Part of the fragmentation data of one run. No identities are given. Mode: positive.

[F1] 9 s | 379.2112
98.9740 0.059
149.0241 0.256
154.9304 0.134
172.9437 0.153
195.0413 0.050
196.9418 0.133
196.9538 0.036
214.9530 1.000
232.9634 0.045
255.9846 0.032
256.9648 0.339
256.9989 0.143
257.9662 0.100
258.0016 0.051
258.9535 0.516
274.9743 0.066
275.0141 0.080
276.9712 0.030
279.0925 0.043
280.0988 0.212
370.7401 0.030
379.2110 0.065

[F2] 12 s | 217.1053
54.9856 0.044
59.0594 0.081
71.9505 0.053
97.9877 0.031
98.9711 1.000
111.0401 0.057
114.9130 0.028
115.9532 0.036
118.0810 0.103
129.0628 0.021
130.8990 0.038
155.0631 0.097
156.9262 0.023
157.0100 0.195
158.0045 0.681
173.0713 0.105
175.9749 0.025
200.0820 0.031

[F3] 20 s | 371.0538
57.0687 0.046
59.0605 0.399
116.9607 0.759
129.0492 0.278
134.9701 0.638
135.0731 0.071
181.0233 0.164
195.0269 0.938
204.9018 0.350
208.8703 0.176
268.2507 1.000
268.9417 0.200
292.9935 0.627
293.8807 0.314
315.9681 0.326
328.9967 0.332
355.0472 0.805
371.0494 0.353

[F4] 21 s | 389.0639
71.0388 0.054
88.0652 0.075
105.0894 0.021
116.9671 0.044
124.0405 0.017
141.0663 0.025
177.0431 1.000
194.0692 0.041
195.0362 0.162
230.0486 0.100
283.0498 0.348
336.0556 0.090
371.0532 0.033
371.2239 0.014
372.1637 0.011
372.2269 0.031

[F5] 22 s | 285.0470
71.0375 0.675
73.0358 0.149
88.0647 0.200
88.0733 0.135
90.0620 0.332
105.0900 0.063
116.9603 0.067
116.9735 0.097
152.0599 0.051
153.0527 0.025
177.0456 0.813
179.0411 1.000
203.1016 0.059
223.9653 0.031
225.0206 0.093
225.0392 0.324

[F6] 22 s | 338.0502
71.0386 0.175
73.0351 0.046
88.0671 0.245
90.0648 0.045
104.9895 0.012
105.0850 0.024
124.0451 0.013
126.0391 0.020
141.0686 0.014
177.0434 1.000
179.0394 0.837
232.0407 0.063
232.0596 0.027
285.0514 0.100

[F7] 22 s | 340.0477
71.0387 0.203
73.0342 0.208
80.9483 0.068
88.0641 0.262
90.0635 0.135
96.9207 0.084
112.8975 0.181
176.0037 0.101
176.0357 0.264
176.0695 0.368
177.0396 0.400
179.0390 1.000
181.0410 0.546
196.8644 0.080
222.9052 0.113
238.9407 0.146
239.0018 0.059
254.8230 0.151
285.0518 0.192
286.7752 0.112
287.0459 0.128
340.0476 0.105

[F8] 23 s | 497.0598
96.9218 0.381
98.9181 0.195
112.8987 0.458
114.8942 0.571
135.0016 0.456
136.9420 0.384
150.9785 0.144
236.8838 0.379
238.8783 0.697
246.9511 0.356
260.9287 0.778
262.9180 0.254
270.8061 1.000
272.7921 0.486
299.0064 0.271
316.9202 0.907
332.9278 0.322
362.2402 0.149
388.7028 0.425
388.7183 0.193
390.7046 0.542
461.2115 0.168

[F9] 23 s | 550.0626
112.8954 0.880
114.8953 0.496
136.9397 0.496
138.9395 0.454
139.9132 0.479
176.0435 0.307
187.0000 0.685
202.9766 0.329
245.9700 0.544
268.8300 0.537
268.9942 0.505
270.8271 0.380
276.9009 0.673
284.9693 0.999
302.9498 0.604
303.9323 0.403
385.9489 0.584
390.7090 0.305
448.9849 0.326
451.7944 0.328
467.9153 0.583
467.9546 1.000

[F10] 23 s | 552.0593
112.8955 1.000
114.8936 0.507
136.9385 0.448
138.9362 0.266
186.9932 0.247
218.9374 0.267
250.7704 0.191
252.8596 0.526
268.8305 0.585
270.8259 0.248
276.9013 0.500
277.9110 0.201
292.8746 0.655
300.9424 0.209
301.9495 0.209
453.7711 0.192
464.9477 0.195
466.7412 0.260
469.6989 0.196
469.8748 0.457
469.9345 0.196
496.5954 0.201

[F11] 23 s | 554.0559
112.8938 1.000
114.8941 0.671
136.9393 0.207
226.1153 0.305
248.7897 0.142
268.8352 0.295
270.8321 0.352
276.9015 0.450
278.9053 0.564
292.8809 0.559
294.8744 0.249
296.8781 0.175
316.9087 0.160
320.7087 0.282
374.0082 0.174
390.0314 0.178
422.6565 0.185
455.7598 0.337
468.7375 0.195
471.7122 0.196
471.7616 0.538
493.9994 0.200

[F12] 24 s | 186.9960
104.9925 1.000
112.8967 0.208
186.9946 0.253

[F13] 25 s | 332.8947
136.9403 1.000
234.9171 0.557
332.8939 0.131

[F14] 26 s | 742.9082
136.9393 0.268
202.9665 0.068
218.9426 0.368
234.9169 0.138
284.9731 0.120
292.8764 0.177
300.9461 0.661
316.9198 0.444
332.8958 0.067
382.9507 0.159
398.9232 0.237
464.7818 0.073
464.9521 0.366
480.9243 0.488
546.7874 0.095
546.9633 0.089
562.9255 0.736
578.8988 0.413
644.7504 0.066
644.9254 0.255
660.9045 0.080
742.9048 1.000

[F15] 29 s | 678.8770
136.9393 0.410
176.8757 0.252
218.9414 0.546
220.9401 0.240
234.9160 0.386
300.9482 0.402
316.9180 0.527
318.9196 0.587
332.8969 0.240
340.8822 0.188
398.9213 0.217
400.9198 0.247
416.8945 0.206
482.9219 0.376
498.8961 0.523
520.9820 0.299
578.9052 0.312
580.8952 0.779
596.8723 0.224
618.8420 0.665
618.9625 0.442
678.8760 1.000

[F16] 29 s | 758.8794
136.9397 0.147
218.9462 0.200
234.9158 0.170
284.9767 0.051
300.9467 0.300
308.8531 0.081
316.9201 0.585
324.9124 0.062
332.8966 0.063
382.9436 0.081
398.9209 0.101
414.8944 0.109
480.9259 0.393
496.8944 0.178
496.9129 0.109
562.9256 0.337
578.8235 0.055
578.8967 0.567
594.8738 0.257
660.9025 0.203
676.8811 0.050
758.8862 1.000

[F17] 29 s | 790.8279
136.9403 0.116
176.8702 0.061
218.9424 0.131
234.9162 0.208
316.9207 0.374
316.9359 0.070
332.8969 0.175
398.9220 0.049
414.8931 0.149
414.9093 0.072
496.9013 0.400
512.8716 0.316
528.8364 0.099
594.8029 0.105
594.8779 0.438
605.5488 1.000
610.8557 0.446
624.7285 0.054
692.8619 0.337
730.7845 0.058
730.9677 0.102
790.8278 0.457

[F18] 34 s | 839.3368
425.1359 0.307
453.1678 1.000
839.3390 0.105

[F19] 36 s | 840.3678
425.1357 0.257
426.1380 0.232
453.1658 0.948
454.1688 1.000

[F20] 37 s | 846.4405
119.0863 0.122
135.0811 0.035
281.1383 0.067
295.1180 0.018
397.1980 0.023
415.2099 1.000
432.2366 0.429
846.4369 0.173

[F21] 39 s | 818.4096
105.0677 0.016
119.0868 0.136
135.0792 0.042
281.1396 0.065
295.1101 0.018
387.1808 0.256
397.1968 0.025
404.2032 0.114
404.2321 0.021
404.3084 0.020
415.2108 1.000
415.4656 0.012
432.2367 0.513
437.1912 0.012
453.1680 0.056
454.1609 0.027
633.5509 0.021
633.5856 0.023
758.1362 0.012
818.4137 0.178

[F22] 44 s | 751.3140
337.1033 0.117
337.1483 0.026
337.1966 0.026
337.2315 0.027
337.2566 0.010
415.2019 0.010
437.1924 1.000
437.2340 0.017
453.1652 0.123
455.1743 0.033
473.2611 0.034
514.3198 0.014
515.3238 0.025
652.2787 0.019

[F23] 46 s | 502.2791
70.0672 0.011
88.0771 0.341
119.0862 0.153
135.0805 0.035
281.1389 0.029
295.1169 0.008
397.1980 0.005
415.2118 0.293
500.6641 0.008
502.2787 1.000

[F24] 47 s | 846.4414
119.0864 0.102
135.0809 0.029
281.1385 0.060
295.1183 0.014
397.2013 0.013
415.2106 1.000
432.2377 0.275
846.4388 0.097

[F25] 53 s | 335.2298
59.0627 1.000
214.9449 0.015
256.9628 0.015
284.0529 0.019
318.2222 0.014
335.2297 0.763

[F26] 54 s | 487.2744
59.0632 0.191
73.0775 0.028
100.1117 0.010
119.0835 0.019
120.0887 0.009
217.0200 0.006
427.0069 0.007
469.3328 0.013
470.1908 0.017
487.2804 1.000

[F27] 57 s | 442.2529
55.0566 0.040
59.0613 0.026
83.0879 0.084
85.0277 0.030
100.1130 1.000
119.0875 0.133
135.0789 0.030
182.9757 0.125
200.9839 0.031
263.1330 0.055
327.2807 0.047
337.9857 0.034
381.9406 0.036
382.2620 0.086
397.1998 0.151
407.2233 0.022
407.2490 0.022
407.2689 0.056
407.3202 0.059
425.2504 0.141
425.2870 0.040
425.3214 0.038

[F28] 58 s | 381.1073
59.0581 0.010
59.0663 0.006
140.9669 0.019
172.9456 0.026
195.0310 0.017
200.9710 0.067
214.9510 0.020
239.0072 0.019
239.1333 0.025
258.9688 0.007
260.9569 0.215
261.0431 0.013
265.2775 0.020
298.9528 0.021
299.1636 0.162
300.8928 0.021
320.9899 0.014
321.0759 0.014
321.1265 0.014
363.2811 0.015
364.3161 0.023
381.1106 1.000

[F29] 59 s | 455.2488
59.0625 0.418
149.0211 0.013
232.9860 0.015
250.8895 0.013
261.1161 0.036
282.2769 0.016
283.2832 0.079
301.2907 0.014
332.8735 0.015
335.1905 0.073
340.2889 0.015
455.2533 1.000

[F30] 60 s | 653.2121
59.0627 0.103
100.1091 0.010
195.0359 0.007
376.2783 0.009
377.2893 0.021
428.7853 0.006
435.1667 0.039
453.1444 0.017
533.1263 0.006
556.4298 0.057
556.4534 0.030
590.9149 0.013
591.1019 0.020
593.1811 0.047
636.3984 0.020
653.2181 1.000

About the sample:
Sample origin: Mus musculus
Study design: Male mice of three strains (BKS, BL6, BTBR) with wild-type or db/+ or ob/+ genotypes were fed a control diet or a 54% lard high-fat diet for about 32 weeks. Lipidomics of sciatic nerve was used to find lipid changes linked to diet-induced peripheral neuropathy.
This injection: method: QTOF positive mode; strain: BTBR; treatment: high-fat diet (54% kcal lard); material: sciatic nerve; time: 36 weeks of age; genotype: wild type
Study: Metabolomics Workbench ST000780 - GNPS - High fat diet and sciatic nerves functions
